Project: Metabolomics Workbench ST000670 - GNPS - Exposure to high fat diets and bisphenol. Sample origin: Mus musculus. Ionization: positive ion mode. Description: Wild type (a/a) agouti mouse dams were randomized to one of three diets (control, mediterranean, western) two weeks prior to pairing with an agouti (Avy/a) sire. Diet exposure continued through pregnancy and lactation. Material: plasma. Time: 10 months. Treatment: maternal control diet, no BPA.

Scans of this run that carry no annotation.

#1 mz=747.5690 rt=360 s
mz 747.562 abundance 100 | mz 744.552 abundance 85 | mz 184.073 abundance 67 | mz 185.075 abundance 6 | mz 186.077 abundance 4

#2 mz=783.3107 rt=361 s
mz 184.072 abundance 100 | mz 185.075 abundance 24 | mz 781.063 abundance 10 | mz 124.999 abundance 4

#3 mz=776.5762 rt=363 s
mz 776.579 abundance 100 | mz 184.072 abundance 22 | mz 706.535 abundance 12 | mz 635.502 abundance 1 | mz 604.537 abundance 1

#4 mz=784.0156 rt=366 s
mz 184.073 abundance 100 | mz 185.076 abundance 16 | mz 764.523 abundance 4 | mz 124.999 abundance 3

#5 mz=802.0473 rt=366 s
mz 783.571 abundance 100 | mz 184.073 abundance 84 | mz 784.576 abundance 63 | mz 219.173 abundance 15 | mz 744.553 abundance 10 | mz 185.076 abundance 9 | mz 619.470 abundance 5 | mz 743.460 abundance 5 | mz 502.329 abundance 4 | mz 220.177 abundance 3

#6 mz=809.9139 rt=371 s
mz 184.072 abundance 100 | mz 185.075 abundance 29 | mz 186.077 abundance 15 | mz 806.565 abundance 7 | mz 806.984 abundance 5

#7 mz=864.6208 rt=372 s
mz 806.568 abundance 100 | mz 856.582 abundance 35 | mz 184.072 abundance 18 | mz 864.620 abundance 15

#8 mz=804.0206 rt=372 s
mz 734.558 abundance 100 | mz 783.570 abundance 73 | mz 184.072 abundance 63 | mz 782.568 abundance 53 | mz 784.573 abundance 31 | mz 745.476 abundance 21 | mz 621.483 abundance 20 | mz 185.075 abundance 9 | mz 758.569 abundance 4

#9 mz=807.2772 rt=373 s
mz 184.072 abundance 100 | mz 185.075 abundance 23 | mz 804.985 abundance 10 | mz 124.999 abundance 5

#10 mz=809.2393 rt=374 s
mz 184.073 abundance 100 | mz 185.075 abundance 21 | mz 186.077 abundance 9 | mz 806.995 abundance 3

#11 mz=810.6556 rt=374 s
mz 184.072 abundance 100 | mz 185.075 abundance 28 | mz 808.577 abundance 28 | mz 186.077 abundance 16

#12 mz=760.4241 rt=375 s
mz 184.073 abundance 100 | mz 185.075 abundance 37 | mz 186.077 abundance 16 | mz 758.140 abundance 7 | mz 124.999 abundance 4

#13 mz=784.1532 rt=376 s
mz 184.073 abundance 100 | mz 185.076 abundance 26 | mz 186.077 abundance 6 | mz 124.999 abundance 4 | mz 782.059 abundance 4

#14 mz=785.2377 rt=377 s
mz 184.073 abundance 100 | mz 185.076 abundance 29 | mz 186.077 abundance 16

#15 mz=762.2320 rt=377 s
mz 184.072 abundance 100 | mz 758.566 abundance 29 | mz 185.075 abundance 21 | mz 186.077 abundance 19 | mz 124.999 abundance 5 | mz 187.079 abundance 4

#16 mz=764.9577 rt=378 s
mz 623.503 abundance 100 | mz 624.506 abundance 83 | mz 762.581 abundance 71 | mz 761.578 abundance 29 | mz 579.534 abundance 26 | mz 580.537 abundance 16 | mz 184.073 abundance 9 | mz 185.076 abundance 5 | mz 186.077 abundance 4

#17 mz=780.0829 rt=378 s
mz 759.570 abundance 100 | mz 184.072 abundance 74 | mz 758.565 abundance 70 | mz 760.574 abundance 51 | mz 623.501 abundance 40 | mz 624.505 abundance 38 | mz 765.526 abundance 26 | mz 764.522 abundance 22 | mz 597.482 abundance 15 | mz 721.476 abundance 14 | mz 579.533 abundance 10 | mz 185.075 abundance 9 | mz 580.538 abundance 6 | mz 761.574 abundance 5 | mz 575.501 abundance 4 | mz 762.583 abundance 3

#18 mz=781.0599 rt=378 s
mz 184.072 abundance 100 | mz 759.570 abundance 91 | mz 758.569 abundance 68 | mz 760.575 abundance 58 | mz 597.481 abundance 28 | mz 721.479 abundance 28 | mz 761.574 abundance 20 | mz 722.478 abundance 15 | mz 598.487 abundance 13 | mz 185.076 abundance 10 | mz 575.501 abundance 8 | mz 762.579 abundance 6 | mz 146.980 abundance 5 | mz 621.472 abundance 4 | mz 764.521 abundance 3

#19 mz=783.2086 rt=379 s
mz 184.073 abundance 100 | mz 185.075 abundance 21 | mz 781.062 abundance 8 | mz 124.999 abundance 6 | mz 184.960 abundance 3

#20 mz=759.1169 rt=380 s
mz 184.072 abundance 100 | mz 185.074 abundance 19 | mz 124.999 abundance 10 | mz 757.139 abundance 9 | mz 184.959 abundance 7 | mz 86.097 abundance 5 | mz 756.138 abundance 4 | mz 184.862 abundance 3 | mz 496.338 abundance 3

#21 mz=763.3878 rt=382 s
mz 761.575 abundance 100 | mz 184.072 abundance 40 | mz 185.076 abundance 18 | mz 186.077 abundance 16 | mz 187.080 abundance 4

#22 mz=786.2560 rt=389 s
mz 184.073 abundance 100 | mz 185.076 abundance 30 | mz 186.077 abundance 9 | mz 784.073 abundance 6 | mz 782.569 abundance 4 | mz 124.999 abundance 4

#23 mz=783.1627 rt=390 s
mz 184.073 abundance 100 | mz 185.075 abundance 9

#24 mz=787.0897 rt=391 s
mz 184.073 abundance 100 | mz 185.076 abundance 26 | mz 186.077 abundance 12 | mz 783.570 abundance 7

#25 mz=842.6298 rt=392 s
mz 784.583 abundance 100 | mz 796.583 abundance 73 | mz 184.073 abundance 47 | mz 842.628 abundance 46

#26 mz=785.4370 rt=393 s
mz 184.073 abundance 100 | mz 185.075 abundance 26 | mz 783.072 abundance 13 | mz 124.999 abundance 6 | mz 184.960 abundance 5

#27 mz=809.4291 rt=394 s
mz 184.072 abundance 100 | mz 185.075 abundance 27 | mz 806.996 abundance 16 | mz 124.999 abundance 6 | mz 184.960 abundance 5

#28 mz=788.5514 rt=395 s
mz 385.274 abundance 100 | mz 748.526 abundance 72 | mz 364.260 abundance 29 | mz 184.072 abundance 25 | mz 607.509 abundance 17 | mz 185.076 abundance 11 | mz 186.077 abundance 9 | mz 266.283 abundance 7 | mz 279.267 abundance 6 | mz 730.514 abundance 4 | mz 729.480 abundance 3

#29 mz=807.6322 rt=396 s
mz 184.073 abundance 100 | mz 792.589 abundance 19 | mz 784.584 abundance 4 | mz 748.495 abundance 4

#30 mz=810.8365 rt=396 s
mz 184.073 abundance 100 | mz 185.075 abundance 21 | mz 807.999 abundance 13 | mz 186.077 abundance 9 | mz 124.999 abundance 5 | mz 184.960 abundance 4 | mz 808.584 abundance 4

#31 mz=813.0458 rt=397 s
mz 184.073 abundance 100 | mz 185.076 abundance 25 | mz 186.077 abundance 10

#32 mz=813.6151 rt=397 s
mz 813.610 abundance 100 | mz 184.073 abundance 13 | mz 185.075 abundance 4 | mz 186.077 abundance 2

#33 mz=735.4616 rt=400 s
mz 184.073 abundance 100 | mz 185.076 abundance 29 | mz 733.217 abundance 7 | mz 124.999 abundance 4

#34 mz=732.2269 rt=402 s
mz 184.073 abundance 100 | mz 591.521 abundance 13 | mz 185.075 abundance 7 | mz 125.000 abundance 4

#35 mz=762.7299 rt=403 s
mz 184.073 abundance 100 | mz 185.076 abundance 36 | mz 186.077 abundance 19 | mz 760.148 abundance 9 | mz 760.583 abundance 5 | mz 125.000 abundance 4

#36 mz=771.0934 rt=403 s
mz 184.073 abundance 100 | mz 762.589 abundance 71 | mz 185.076 abundance 31 | mz 186.078 abundance 14 | mz 760.580 abundance 10 | mz 761.589 abundance 4 | mz 125.000 abundance 3

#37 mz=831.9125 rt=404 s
mz 822.599 abundance 100 | mz 184.072 abundance 23

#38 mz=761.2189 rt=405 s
mz 184.073 abundance 100 | mz 185.074 abundance 22 | mz 759.151 abundance 13 | mz 124.999 abundance 10 | mz 184.959 abundance 7 | mz 86.097 abundance 5 | mz 184.863 abundance 4 | mz 758.146 abundance 4 | mz 496.339 abundance 3

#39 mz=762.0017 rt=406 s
mz 184.073 abundance 100 | mz 185.075 abundance 35 | mz 125.000 abundance 9 | mz 759.151 abundance 8 | mz 186.077 abundance 5 | mz 184.960 abundance 5 | mz 86.097 abundance 4

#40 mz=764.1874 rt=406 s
mz 184.073 abundance 100 | mz 185.076 abundance 36 | mz 186.077 abundance 23 | mz 761.587 abundance 18 | mz 579.533 abundance 7 | mz 762.590 abundance 6 | mz 124.999 abundance 4 | mz 187.079 abundance 4

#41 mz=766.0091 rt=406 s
mz 625.517 abundance 100 | mz 763.593 abundance 85 | mz 184.072 abundance 52 | mz 186.077 abundance 16 | mz 185.075 abundance 16 | mz 579.530 abundance 6 | mz 187.081 abundance 5 | mz 580.536 abundance 4

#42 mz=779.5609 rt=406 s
mz 766.559 abundance 100 | mz 625.519 abundance 88 | mz 765.598 abundance 32 | mz 504.342 abundance 24 | mz 764.602 abundance 20 | mz 478.326 abundance 19 | mz 184.073 abundance 14 | mz 577.516 abundance 10 | mz 760.585 abundance 9 | mz 779.555 abundance 8 | mz 763.591 abundance 7 | mz 739.462 abundance 5 | mz 763.620 abundance 4 | mz 505.345 abundance 4

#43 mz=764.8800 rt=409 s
mz 184.073 abundance 100 | mz 185.076 abundance 44 | mz 186.077 abundance 44 | mz 579.534 abundance 22 | mz 187.080 abundance 9 | mz 762.144 abundance 4 | mz 580.537 abundance 3

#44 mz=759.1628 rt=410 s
mz 184.073 abundance 100 | mz 185.075 abundance 8

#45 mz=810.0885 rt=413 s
mz 184.072 abundance 100 | mz 808.004 abundance 23 | mz 124.999 abundance 8 | mz 184.959 abundance 7 | mz 524.369 abundance 7 | mz 185.065 abundance 6 | mz 185.166 abundance 6 | mz 184.863 abundance 4 | mz 184.850 abundance 3

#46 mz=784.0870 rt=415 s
mz 184.071 abundance 100 | mz 185.075 abundance 6

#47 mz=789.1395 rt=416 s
mz 184.073 abundance 100 | mz 185.076 abundance 29 | mz 186.077 abundance 14 | mz 784.577 abundance 6 | mz 124.999 abundance 3

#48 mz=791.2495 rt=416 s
mz 789.606 abundance 100 | mz 788.603 abundance 70 | mz 184.072 abundance 69 | mz 185.075 abundance 26 | mz 186.076 abundance 17 | mz 187.079 abundance 4

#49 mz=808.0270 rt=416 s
mz 184.072 abundance 100 | mz 787.601 abundance 94 | mz 786.596 abundance 68 | mz 788.603 abundance 49 | mz 791.615 abundance 36 | mz 749.505 abundance 20 | mz 790.610 abundance 18 | mz 625.514 abundance 16 | mz 789.606 abundance 12 | mz 185.075 abundance 10 | mz 603.536 abundance 4 | mz 186.076 abundance 4

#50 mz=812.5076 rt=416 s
mz 184.072 abundance 100 | mz 185.075 abundance 34 | mz 186.077 abundance 12 | mz 810.002 abundance 9 | mz 808.580 abundance 4 | mz 124.999 abundance 3

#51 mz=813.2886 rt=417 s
mz 184.073 abundance 100 | mz 185.075 abundance 22 | mz 186.077 abundance 10 | mz 811.003 abundance 4

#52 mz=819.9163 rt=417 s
mz 811.600 abundance 100 | mz 813.610 abundance 90 | mz 810.598 abundance 87 | mz 184.072 abundance 59 | mz 812.605 abundance 41 | mz 786.599 abundance 16 | mz 678.548 abundance 9 | mz 185.075 abundance 7 | mz 787.600 abundance 5 | mz 186.077 abundance 4

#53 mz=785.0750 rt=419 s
mz 184.072 abundance 100 | mz 536.161 abundance 16 | mz 299.060 abundance 15 | mz 185.075 abundance 7 | mz 503.102 abundance 6 | mz 519.138 abundance 4 | mz 415.033 abundance 4 | mz 344.977 abundance 3

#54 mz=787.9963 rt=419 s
mz 184.072 abundance 100 | mz 185.074 abundance 34 | mz 785.080 abundance 13 | mz 124.999 abundance 9 | mz 184.959 abundance 5 | mz 186.077 abundance 4 | mz 86.097 abundance 3

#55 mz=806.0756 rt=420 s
mz 184.072 abundance 100 | mz 787.601 abundance 54 | mz 185.075 abundance 16 | mz 788.608 abundance 12 | mz 502.326 abundance 9 | mz 506.360 abundance 7 | mz 786.596 abundance 6 | mz 124.999 abundance 5 | mz 503.333 abundance 4 | mz 806.074 abundance 3 | mz 507.361 abundance 3 | mz 603.533 abundance 3

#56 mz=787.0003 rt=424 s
mz 184.072 abundance 100 | mz 784.082 abundance 14 | mz 185.073 abundance 13 | mz 125.000 abundance 10 | mz 184.959 abundance 7 | mz 524.369 abundance 6 | mz 86.097 abundance 4 | mz 785.081 abundance 4 | mz 184.863 abundance 4

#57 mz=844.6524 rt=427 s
mz 786.601 abundance 100 | mz 184.073 abundance 14 | mz 628.537 abundance 9 | mz 769.557 abundance 5

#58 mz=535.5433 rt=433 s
mz 265.271 abundance 100 | mz 264.268 abundance 91 | mz 517.516 abundance 20 | mz 282.280 abundance 13 | mz 283.282 abundance 11 | mz 252.269 abundance 8 | mz 253.270 abundance 8 | mz 505.518 abundance 6

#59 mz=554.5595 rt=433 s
mz 536.531 abundance 100 | mz 265.271 abundance 42 | mz 264.268 abundance 29 | mz 535.525 abundance 19 | mz 266.275 abundance 17 | mz 518.520 abundance 9 | mz 283.282 abundance 5 | mz 253.270 abundance 4 | mz 282.278 abundance 3 | mz 534.523 abundance 3

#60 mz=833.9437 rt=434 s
mz 800.615 abundance 100 | mz 184.073 abundance 69 | mz 775.523 abundance 4
